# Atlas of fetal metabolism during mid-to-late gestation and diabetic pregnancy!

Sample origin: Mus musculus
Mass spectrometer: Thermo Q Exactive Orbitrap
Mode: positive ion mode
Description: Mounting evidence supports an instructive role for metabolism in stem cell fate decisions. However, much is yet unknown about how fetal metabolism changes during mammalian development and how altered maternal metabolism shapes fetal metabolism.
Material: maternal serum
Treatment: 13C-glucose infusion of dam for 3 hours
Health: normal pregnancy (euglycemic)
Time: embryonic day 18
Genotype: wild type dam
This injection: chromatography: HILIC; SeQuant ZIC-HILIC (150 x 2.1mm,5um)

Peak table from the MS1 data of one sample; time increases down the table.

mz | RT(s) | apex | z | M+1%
151.069 | 415 | 1.2e5 | - | -
192.105 | 415 | 1.2e5 | - | -
311.123 | 415 | 1.2e5 | - | -
404.101 | 415 | 1.1e5 | - | -
444.055 | 415 | 9.8e4 | - | -
174.076 | 415 | 8.9e4 | - | -
230.114 | 415 | 7.7e4 | - | -
79.007 | 415 | 7.5e4 | - | -
499.054 | 415 | 7.5e4 | - | -
218.149 | 415 | 7.4e4 | - | -
342.043 | 415 | 7.3e4 | - | -
285.046 | 415 | 7.1e4 | - | -
79.451 | 415 | 7.1e4 | - | -
185.103 | 415 | 6.9e4 | - | -
135.066 | 415 | 6.6e4 | - | -
196.063 | 415 | 6.5e4 | - | -
168.096 | 415 | 6.5e4 | - | -
230.045 | 415 | 5.7e4 | - | -
290.153 | 415 | 5.1e4 | - | -
448.049 | 415 | 4.6e4 | - | -
142.086 | 415 | 4.0e4 | - | -
858.554 | 415 | 4.0e4 | - | -
306.147 | 418 | 3.7e5 | - | -
121.062 | 418 | 3.6e5 | - | -
120.069 | 418 | 3.5e5 | - | -
176.091 | 418 | 3.4e5 | - | -
231.097 | 418 | 2.6e5 | - | -
212.127 | 418 | 2.5e5 | - | -
212.058 | 418 | 2.3e5 | - | -
235.092 | 418 | 2.2e5 | - | -
120.047 | 418 | 2.2e5 | - | -
120.057 | 418 | 2.0e5 | - | -
212.105 | 418 | 1.9e5 | - | -
120.082 | 418 | 1.8e5 | - | -
294.117 | 418 | 1.6e5 | - | -
84.045 | 418 | 1.4e5 | - | -
300.137 | 418 | 1.4e5 | - | -
178.070 | 418 | 1.3e5 | - | -
392.119 | 418 | 1.1e5 | - | -
308.113 | 418 | 1.1e5 | - | -
